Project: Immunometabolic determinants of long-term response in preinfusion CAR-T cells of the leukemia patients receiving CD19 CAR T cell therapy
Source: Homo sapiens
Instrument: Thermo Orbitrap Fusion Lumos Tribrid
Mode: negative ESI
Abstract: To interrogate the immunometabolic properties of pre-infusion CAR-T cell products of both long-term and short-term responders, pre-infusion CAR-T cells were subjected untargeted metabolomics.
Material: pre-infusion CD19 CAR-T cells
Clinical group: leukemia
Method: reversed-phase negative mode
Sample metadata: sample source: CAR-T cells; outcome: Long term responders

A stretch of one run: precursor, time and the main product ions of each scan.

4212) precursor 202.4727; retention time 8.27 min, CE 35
25-100%: 116.9280, 116.9953, 182.9870 | 0-25%: 64.9082, 66.9985, 96.9230, 99.9254, 117.9282, 154.9919, 183.0062

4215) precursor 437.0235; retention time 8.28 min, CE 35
25-100%: 252.9889, 272.9949, 290.9854, 293.0013, 313.0079, 336.9904, 356.9773, 356.9970, 376.9832, 377.0035

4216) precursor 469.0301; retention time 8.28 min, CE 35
25-100%: 264.9883, 284.9944, 302.9856, 305.0009, 325.0073, 340.9821, 345.0135, 368.9767 | 0-25%: 348.9898, 388.9824

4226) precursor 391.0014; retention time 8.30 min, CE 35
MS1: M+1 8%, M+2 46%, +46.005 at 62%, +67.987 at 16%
25-100%: 266.9854, 286.9917, 302.9860, 330.9805, 350.9868 | 0-25%: 216.9886, 264.9892, 310.9938, 370.9931, 390.9992

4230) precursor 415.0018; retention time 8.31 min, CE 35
25-100%: 250.9931, 268.9835, 270.9989, 290.9856, 306.9805, 314.9865, 334.9748, 334.9935, 354.9808, 374.9867

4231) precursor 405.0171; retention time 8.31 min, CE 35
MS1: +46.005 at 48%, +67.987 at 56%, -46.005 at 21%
25-100%: 240.9889, 260.9948, 278.9855, 281.0010, 301.0076, 304.9840, 324.9901, 344.9770, 344.9966, 364.9830

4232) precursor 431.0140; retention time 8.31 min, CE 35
25-100%: 266.9865, 302.9858, 306.9805, 322.9920, 330.9804, 331.0003, 350.9866, 370.9927, 390.9993, 411.0059

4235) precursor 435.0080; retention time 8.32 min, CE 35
25-100%: 268.9837, 288.9895, 290.9855, 306.9804, 310.9923, 326.9865, 328.9828, 334.9940, 354.9806, 374.9869

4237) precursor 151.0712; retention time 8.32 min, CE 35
25-100%: 86.0510, 88.0666, 106.0771, 151.0702 | 0-25%: 107.0500, 109.0403, 130.9944

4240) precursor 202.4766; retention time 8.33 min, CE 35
25-100%: 116.9280, 116.9952, 154.9920, 182.9870 | 0-25%: 52.0758, 99.9254, 100.9334, 117.9280, 135.0047, 162.8704

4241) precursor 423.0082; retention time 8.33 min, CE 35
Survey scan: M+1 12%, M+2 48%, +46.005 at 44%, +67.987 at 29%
25-100%: 278.9854, 298.9919, 314.9861, 318.9984, 342.9807, 362.9869 | 0-25%: 316.9827, 382.9933, 402.9997, 423.0062

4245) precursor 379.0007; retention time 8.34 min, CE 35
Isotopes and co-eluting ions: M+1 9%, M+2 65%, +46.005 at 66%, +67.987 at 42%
25-100%: 290.9854, 298.9933, 311.1680, 318.9806, 318.9998, 338.9866, 358.9928, 378.9991 | 0-25%: 252.9886, 339.0064

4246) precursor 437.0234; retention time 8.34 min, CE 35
25-100%: 252.9888, 272.9948, 290.9854, 293.0012, 313.0078, 328.9826, 336.9903, 356.9769, 356.9967, 376.9829

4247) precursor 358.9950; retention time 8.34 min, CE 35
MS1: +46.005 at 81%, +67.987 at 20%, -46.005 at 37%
25-100%: 254.9857, 278.9867, 290.9856, 298.9933, 318.9806, 319.0001, 338.9866, 358.9933 | 0-25%: 250.9925, 274.9917

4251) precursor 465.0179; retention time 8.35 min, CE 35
25-100%: 252.9888, 272.9949, 280.9837, 290.9854, 300.9899, 318.9805, 320.9961, 324.9901, 341.0022, 344.9963

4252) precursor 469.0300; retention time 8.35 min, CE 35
25-100%: 264.9886, 284.9949, 302.9857, 305.0013, 325.0077, 340.9828, 345.0137, 348.9900, 368.9768, 388.9830

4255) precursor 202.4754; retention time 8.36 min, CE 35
25-100%: 116.9281, 116.9953, 154.9923, 182.9869 | 0-25%: 66.9986, 99.9255, 117.9284, 127.9105, 128.8380, 163.0001

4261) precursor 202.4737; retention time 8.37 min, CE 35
25-100%: 116.9281, 116.9953, 182.9871 | 0-25%: 66.9987, 92.9953, 95.0502, 99.9254, 117.9282, 132.9903, 154.9923

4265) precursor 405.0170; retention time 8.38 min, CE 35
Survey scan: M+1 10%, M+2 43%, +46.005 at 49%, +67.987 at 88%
25-100%: 240.9887, 260.9948, 278.9852, 281.0009, 316.9826, 324.9899, 344.9767, 344.9963, 364.9821, 365.0027

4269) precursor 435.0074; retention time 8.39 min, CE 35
25-100%: 278.9851, 290.9853, 310.9924, 326.9858, 328.9825, 330.9984, 334.9935, 354.9807, 374.9861, 394.9930

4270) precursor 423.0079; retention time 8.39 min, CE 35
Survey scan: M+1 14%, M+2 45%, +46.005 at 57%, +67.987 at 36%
25-100%: 278.9854, 298.9921, 314.9860, 318.9984, 342.9805, 362.9868 | 0-25%: 316.9829, 382.9932, 402.9997, 423.0062

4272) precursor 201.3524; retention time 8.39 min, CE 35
25-100%: 116.9281 | 0-25%: 61.9880, 99.9254, 111.9616, 132.9902, 152.0991, 152.9965, 160.9851, 161.0008, 180.9906

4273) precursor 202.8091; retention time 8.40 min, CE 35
25-100%: 116.9954, 154.9921, 182.9869 | 0-25%: 69.0164, 70.0076, 75.0051, 117.9282, 163.0004

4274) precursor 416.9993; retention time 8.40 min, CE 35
25-100%: 272.9949, 288.9889, 290.9854, 316.9839, 328.9825, 336.9900, 356.9769, 356.9969, 376.9830, 396.9890

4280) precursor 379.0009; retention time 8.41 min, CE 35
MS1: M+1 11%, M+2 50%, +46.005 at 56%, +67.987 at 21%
25-100%: 252.9891, 290.9855, 311.1681, 318.9805, 338.9865, 358.9927, 378.9990 | 0-25%: 298.9938, 318.9998, 339.0065

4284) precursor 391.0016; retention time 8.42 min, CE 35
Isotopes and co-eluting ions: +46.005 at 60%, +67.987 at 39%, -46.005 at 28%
25-100%: 266.9853, 286.9916, 302.9855, 304.9824, 330.9808, 350.9866, 390.9995 | 0-25%: 216.9886, 306.9983, 370.9930

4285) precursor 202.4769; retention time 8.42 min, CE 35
25-100%: 116.9280, 116.9953, 154.9922, 182.9869 | 0-25%: 76.0473, 99.9255, 109.8878, 117.9284, 149.0850, 175.2085

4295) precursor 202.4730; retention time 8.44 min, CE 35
25-100%: 116.9281, 116.9953, 182.9872 | 0-25%: 57.0345, 66.9987, 99.9255, 117.9286, 132.9905, 143.0340, 154.9922

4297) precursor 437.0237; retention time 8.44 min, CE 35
25-100%: 252.9886, 272.9946, 290.9852, 293.0009, 313.0073, 336.9897, 356.9765, 356.9964, 376.9821, 396.9886

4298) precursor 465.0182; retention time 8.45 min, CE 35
25-100%: 252.9889, 272.9948, 280.9835, 300.9901, 318.9806, 320.9963, 340.9821, 341.0026, 344.9959, 424.9843

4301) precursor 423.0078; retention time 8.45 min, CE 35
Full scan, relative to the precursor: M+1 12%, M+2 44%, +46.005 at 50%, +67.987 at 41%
25-100%: 278.9853, 298.9918, 314.9861, 318.9983, 342.9804, 362.9866 | 0-25%: 316.9825, 382.9930, 402.9993, 423.0074

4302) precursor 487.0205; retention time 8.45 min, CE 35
25-100%: 290.9862, 302.9857, 322.9918, 340.9822, 342.9981, 363.0047, 366.9799, 386.9868, 406.9929 | 0-25%: 487.0190

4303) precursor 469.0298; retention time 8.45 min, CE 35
25-100%: 264.9884, 284.9945, 305.0011, 325.0073, 340.9821, 345.0139, 348.9896, 368.9764, 388.9828, 408.9891

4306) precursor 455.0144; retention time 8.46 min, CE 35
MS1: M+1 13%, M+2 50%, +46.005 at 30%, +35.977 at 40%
25-100%: 290.9853, 310.9920, 326.9857, 328.9827, 330.9981, 354.9805, 374.9865, 455.0123 | 0-25%: 351.0042, 394.9936

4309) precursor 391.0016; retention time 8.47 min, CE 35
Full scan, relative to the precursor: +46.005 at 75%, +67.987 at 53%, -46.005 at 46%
25-100%: 266.9855, 286.9917, 302.9860, 304.9826, 330.9807, 350.9867, 370.9935, 390.9997 | 0-25%: 216.9885, 306.9983

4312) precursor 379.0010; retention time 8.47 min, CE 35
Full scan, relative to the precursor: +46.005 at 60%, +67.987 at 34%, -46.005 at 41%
25-100%: 290.9852, 311.1679, 318.9802, 338.9862, 358.9925, 378.9988 | 0-25%: 252.9886, 270.9984, 298.9937, 318.9998

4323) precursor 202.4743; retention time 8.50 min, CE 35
25-100%: 116.9280, 116.9952, 182.9868 | 0-25%: 87.0754, 99.9253, 117.9281, 130.9990, 137.1510, 154.9924, 156.0760

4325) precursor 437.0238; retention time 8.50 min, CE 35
25-100%: 252.9887, 272.9948, 290.9852, 293.0011, 313.0075, 336.9898, 356.9767, 356.9964, 376.9825, 396.9888

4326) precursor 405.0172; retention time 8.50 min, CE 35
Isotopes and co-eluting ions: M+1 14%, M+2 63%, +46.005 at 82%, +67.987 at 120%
25-100%: 240.9887, 260.9946, 278.9852, 281.0008, 304.9837, 324.9896, 344.9764, 344.9962, 364.9820, 365.0023

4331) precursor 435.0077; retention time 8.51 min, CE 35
25-100%: 290.9854, 310.9919, 326.9858, 328.9825, 330.9984, 354.9806, 374.9865, 394.9731, 394.9939, 415.0001

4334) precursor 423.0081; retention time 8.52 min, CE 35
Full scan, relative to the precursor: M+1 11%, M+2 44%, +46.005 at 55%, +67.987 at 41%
25-100%: 278.9854, 298.9920, 318.9982, 342.9806, 362.9871 | 0-25%: 314.9863, 316.9826, 382.9929, 402.9995, 423.0061

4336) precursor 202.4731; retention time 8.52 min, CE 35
25-100%: 116.9281, 116.9953, 182.9871 | 0-25%: 92.9956, 99.9254, 100.9328, 107.8963, 117.9285, 154.9921, 196.0918

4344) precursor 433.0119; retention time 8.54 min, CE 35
25-100%: 240.9885, 268.9832, 288.9893, 306.9801, 308.9957, 329.0023, 332.9956, 352.9829, 372.9893, 392.9764

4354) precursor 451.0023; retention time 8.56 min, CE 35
25-100%: 116.9282, 240.9891, 246.9985, 267.0046, 278.9854, 287.0109, 302.9857, 306.9808, 326.9868, 350.9864

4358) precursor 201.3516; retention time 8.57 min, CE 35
25-100%: 99.9254, 116.9281 | 0-25%: 59.0134, 104.9956, 116.9952, 132.9904, 152.9953, 157.9698, 160.9852, 180.9908

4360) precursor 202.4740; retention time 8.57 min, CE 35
25-100%: 116.9280, 116.9952, 182.9868 | 0-25%: 56.9923, 75.0541, 99.9253, 114.9486, 117.9285, 154.9919, 193.1206

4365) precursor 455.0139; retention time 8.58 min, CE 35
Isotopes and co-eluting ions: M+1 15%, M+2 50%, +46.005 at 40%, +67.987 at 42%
25-100%: 290.9854, 310.9920, 328.9826, 330.9982, 374.9867 | 0-25%: 326.9858, 354.9805, 394.9932, 415.0006, 455.0122

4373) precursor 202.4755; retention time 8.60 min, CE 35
25-100%: 116.9281, 116.9953, 154.9920, 182.9871 | 0-25%: 61.9880, 99.9254, 115.9989, 117.9283, 137.0273, 163.0001

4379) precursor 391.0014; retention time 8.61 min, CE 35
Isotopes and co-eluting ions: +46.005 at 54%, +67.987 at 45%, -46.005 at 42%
25-100%: 266.9856, 286.9917, 302.9863, 304.9828, 330.9808, 350.9869, 370.9931, 390.9999 | 0-25%: 216.9888, 264.9889

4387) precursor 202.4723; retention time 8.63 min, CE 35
25-100%: 116.9281, 116.9953, 182.9869 | 0-25%: 93.9806, 99.9254, 117.9282, 146.8534, 154.9920, 161.9349, 183.0063

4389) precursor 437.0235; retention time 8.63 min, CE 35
25-100%: 252.9888, 266.9853, 272.9948, 290.9854, 293.0011, 313.0078, 336.9898, 356.9964, 376.9820, 377.0031

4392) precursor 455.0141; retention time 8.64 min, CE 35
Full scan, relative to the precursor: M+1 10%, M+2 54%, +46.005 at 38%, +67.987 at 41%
25-100%: 290.9854, 310.9921, 330.9982, 374.9864 | 0-25%: 326.9858, 328.9828, 346.9925, 354.9804, 394.9933, 414.9792

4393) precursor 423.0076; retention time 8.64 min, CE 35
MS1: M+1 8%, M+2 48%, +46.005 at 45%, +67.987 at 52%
25-100%: 278.9853, 298.9920, 314.9857, 318.9981, 342.9804, 362.9866, 382.9928 | 0-25%: 266.9857, 316.9826, 423.0060

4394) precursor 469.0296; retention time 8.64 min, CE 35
25-100%: 264.9883, 284.9946, 305.0012, 325.0074, 340.9824, 345.0136, 368.9763, 368.9961, 388.9818, 389.0029

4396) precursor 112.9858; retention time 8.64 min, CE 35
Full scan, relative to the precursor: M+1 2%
25-100%: 68.9954 | 0-25%: 112.9851

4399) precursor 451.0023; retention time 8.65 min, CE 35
25-100%: 240.9887, 246.9981, 267.0041, 278.9850, 287.0101, 306.9803, 326.9864, 330.9801, 350.9861, 390.9786

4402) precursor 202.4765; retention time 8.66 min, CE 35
25-100%: 116.9281, 116.9954, 182.9872 | 0-25%: 69.0894, 96.0897, 99.9255, 100.9334, 117.9284, 132.9900, 154.9926

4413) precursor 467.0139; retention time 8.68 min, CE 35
25-100%: 290.9851, 302.9852, 322.9914, 338.9856, 340.9822, 342.9982, 366.9799, 386.9859, 406.9930, 467.0126

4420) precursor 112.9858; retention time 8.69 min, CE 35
25-100%: 68.9954 | 0-25%: 112.9851

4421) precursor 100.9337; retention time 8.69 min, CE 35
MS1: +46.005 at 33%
25-100%: 83.9305, 100.9332 | 0-25%: 57.0343, 75.9674, 92.8786

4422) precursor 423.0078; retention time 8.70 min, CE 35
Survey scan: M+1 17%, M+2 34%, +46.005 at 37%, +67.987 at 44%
25-100%: 278.9854, 298.9919, 318.9982, 342.9804, 362.9868 | 0-25%: 314.9861, 316.9833, 382.9928, 403.0000, 423.0070

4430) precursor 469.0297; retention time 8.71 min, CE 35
25-100%: 264.9884, 284.9948, 305.0011, 325.0075, 340.9822, 345.0137, 368.9961, 388.9819 | 0-25%: 278.9850, 368.9766

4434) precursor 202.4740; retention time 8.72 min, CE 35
25-100%: 116.9280, 116.9953, 154.9921, 182.9870 | 0-25%: 99.9253, 106.0290, 117.9282, 122.9977, 177.7856, 190.1710

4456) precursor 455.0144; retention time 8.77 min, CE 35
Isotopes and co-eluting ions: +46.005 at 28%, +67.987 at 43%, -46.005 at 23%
25-100%: 290.9854, 310.9921, 330.9984, 374.9865 | 0-25%: 326.9862, 351.0045, 354.9808, 394.9929, 415.0003, 455.0132

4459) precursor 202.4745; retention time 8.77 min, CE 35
25-100%: 116.9280, 116.9952, 182.9868 | 0-25%: 64.9925, 92.9948, 99.9254, 102.0227, 104.8914, 117.9283, 154.9921

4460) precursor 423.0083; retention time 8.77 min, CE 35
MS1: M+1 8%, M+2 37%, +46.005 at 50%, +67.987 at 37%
25-100%: 278.9853, 298.9916, 318.9981, 342.9803, 362.9865, 423.0057 | 0-25%: 248.9948, 314.9854, 382.9930, 402.9986

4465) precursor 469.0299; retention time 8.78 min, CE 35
25-100%: 264.9886, 278.9851, 284.9949, 305.0013, 325.0075, 345.0140, 388.9822, 408.9891 | 0-25%: 266.9851, 368.9764

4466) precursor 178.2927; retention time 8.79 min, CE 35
25-100%: 68.9955, 92.9954, 130.9929 | 0-25%: 63.0445, 64.9771, 66.8929, 83.9370, 128.9696, 138.9996

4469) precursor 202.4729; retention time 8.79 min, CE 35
25-100%: 116.9281, 116.9954, 182.9870 | 0-25%: 99.9256, 108.9904, 117.9285, 117.9338, 119.0110, 150.0083, 154.9920

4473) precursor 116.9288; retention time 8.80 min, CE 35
25-100%: 99.9254, 116.9281

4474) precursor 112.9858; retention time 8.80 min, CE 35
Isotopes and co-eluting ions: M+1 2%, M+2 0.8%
25-100%: 68.9954 | 0-25%: 112.9852

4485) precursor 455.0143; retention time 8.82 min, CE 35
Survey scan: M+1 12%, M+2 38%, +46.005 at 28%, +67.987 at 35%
25-100%: 290.9854, 310.9919, 330.9983, 374.9864 | 0-25%: 326.9858, 351.0047, 354.9807, 394.9929, 414.9995, 455.0121

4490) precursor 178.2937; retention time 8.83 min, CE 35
25-100%: 92.9955, 111.0049, 130.9921, 158.9871 | 0-25%: 60.0431, 68.9954, 159.0058

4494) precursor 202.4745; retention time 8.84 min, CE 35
25-100%: 116.9281, 116.9952, 154.9919, 182.9869 | 0-25%: 75.0049, 99.9255, 117.9283, 196.1528

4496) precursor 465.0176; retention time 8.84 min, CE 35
25-100%: 252.9886, 272.9946, 280.9833, 300.9897, 320.9961, 340.9815, 341.0025, 364.9823, 384.9891, 424.9836

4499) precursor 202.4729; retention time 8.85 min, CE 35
25-100%: 116.9280, 116.9952, 182.9870 | 0-25%: 75.9662, 99.9254, 114.9420, 117.9281, 154.9922

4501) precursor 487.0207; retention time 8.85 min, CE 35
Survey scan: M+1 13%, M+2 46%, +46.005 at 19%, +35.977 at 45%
25-100%: 302.9854, 322.9920, 342.9982, 363.0042, 386.9862 | 0-25%: 338.9855, 340.9828, 406.9924, 426.9791, 487.0182

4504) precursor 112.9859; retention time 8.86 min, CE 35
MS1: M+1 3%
25-100%: 68.9954 | 0-25%: 112.9852

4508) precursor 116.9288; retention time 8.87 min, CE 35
25-100%: 99.9254, 116.9281

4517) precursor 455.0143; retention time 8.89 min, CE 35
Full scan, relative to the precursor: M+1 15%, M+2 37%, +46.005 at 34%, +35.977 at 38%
25-100%: 290.9854, 310.9920, 330.9982 | 0-25%: 326.9857, 351.0048, 354.9808, 374.9863, 394.9929, 414.9994, 455.0122

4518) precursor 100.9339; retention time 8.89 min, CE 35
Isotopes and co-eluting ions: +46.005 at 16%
25-100%: 83.9304, 100.9331 | 0-25%: 57.0342

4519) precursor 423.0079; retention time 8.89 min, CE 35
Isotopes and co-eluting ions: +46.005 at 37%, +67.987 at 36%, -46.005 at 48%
25-100%: 278.9853, 298.9918, 318.9979, 342.9803 | 0-25%: 248.9952, 314.9857, 362.9865, 382.9930, 402.9994, 423.0059

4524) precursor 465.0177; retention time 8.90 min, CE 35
25-100%: 252.9884, 272.9945, 280.9833, 300.9898, 320.9959, 341.0027 | 0-25%: 361.0086, 364.9821, 384.9900, 444.9890

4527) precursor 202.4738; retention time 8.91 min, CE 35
25-100%: 116.9280, 116.9952, 182.9867 | 0-25%: 62.9378, 99.9254, 100.9332, 117.9284, 132.9903, 154.9919, 182.0134

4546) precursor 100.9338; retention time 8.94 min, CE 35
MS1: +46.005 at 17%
25-100%: 83.9304, 100.9331 | 0-25%: 57.0343

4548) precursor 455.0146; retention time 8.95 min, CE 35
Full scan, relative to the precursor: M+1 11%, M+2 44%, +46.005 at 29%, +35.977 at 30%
25-100%: 290.9854, 310.9919, 330.9984 | 0-25%: 326.9862, 351.0042, 354.9804, 374.9860, 394.9933, 414.9790, 455.0129

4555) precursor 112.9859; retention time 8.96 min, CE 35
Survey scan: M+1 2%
25-100%: 68.9953 | 0-25%: 112.9851

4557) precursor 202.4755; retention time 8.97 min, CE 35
25-100%: 116.9281, 116.9952, 182.9870 | 0-25%: 99.9256, 100.9333, 117.9285, 154.9924, 163.0002, 170.8125

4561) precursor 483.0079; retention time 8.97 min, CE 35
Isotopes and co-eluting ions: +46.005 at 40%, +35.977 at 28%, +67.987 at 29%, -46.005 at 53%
25-100%: 279.0038, 290.9847, 299.0105, 318.9800, 319.0164, 338.9864, 339.0230, 358.9925, 402.9788, 422.9863

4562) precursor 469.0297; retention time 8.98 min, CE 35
25-100%: 264.9886, 278.9855, 284.9949, 305.0013, 325.0078, 344.9774, 345.0136 | 0-25%: 316.9825, 368.9966, 388.9835

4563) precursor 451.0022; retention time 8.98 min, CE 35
25-100%: 116.9280, 240.9886, 246.9982, 278.9851, 287.0105, 306.9803, 307.0166, 326.9866, 346.9927, 390.9794

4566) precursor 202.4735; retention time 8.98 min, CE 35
25-100%: 116.9280, 116.9953, 182.9868 | 0-25%: 99.9255, 100.9257, 100.9332, 117.9282, 119.0112, 154.9923, 195.0809

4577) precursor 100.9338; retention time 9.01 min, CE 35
25-100%: 83.9306, 100.9333 | 0-25%: 57.0343

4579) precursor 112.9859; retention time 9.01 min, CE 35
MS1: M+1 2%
25-100%: 68.9953 | 0-25%: 112.9850

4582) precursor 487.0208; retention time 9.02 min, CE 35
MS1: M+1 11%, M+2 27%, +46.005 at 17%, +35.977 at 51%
25-100%: 302.9854, 322.9916, 342.9977, 363.0043 | 0-25%: 338.9854, 340.9823, 386.9863, 406.9930, 426.9781, 487.0177

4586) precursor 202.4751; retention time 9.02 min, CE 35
25-100%: 116.9280, 116.9952, 182.9869 | 0-25%: 80.0455, 99.9254, 100.9254, 100.9327, 117.9281, 132.9897, 154.9924

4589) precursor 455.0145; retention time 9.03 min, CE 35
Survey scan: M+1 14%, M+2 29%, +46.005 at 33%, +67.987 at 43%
25-100%: 290.9854, 310.9921, 330.9981 | 0-25%: 240.9887, 351.0045, 354.9805, 374.9869, 394.9935, 414.9788, 455.0120

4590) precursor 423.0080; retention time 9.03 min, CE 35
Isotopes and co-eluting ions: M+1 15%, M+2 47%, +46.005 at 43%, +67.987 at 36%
25-100%: 278.9855, 298.9921, 318.9984 | 0-25%: 266.9859, 314.9861, 339.0048, 342.9808, 362.9868, 382.9932, 423.0068

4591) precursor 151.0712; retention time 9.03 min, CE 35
25-100%: 86.0509, 88.0666, 106.0771, 151.0702 | 0-25%: 88.9866, 90.9988, 107.0499

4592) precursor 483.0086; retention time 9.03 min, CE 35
25-100%: 252.9892, 279.0043, 290.9856, 299.0104, 318.9806, 319.0174, 338.9868, 339.0244, 358.9928, 378.9987
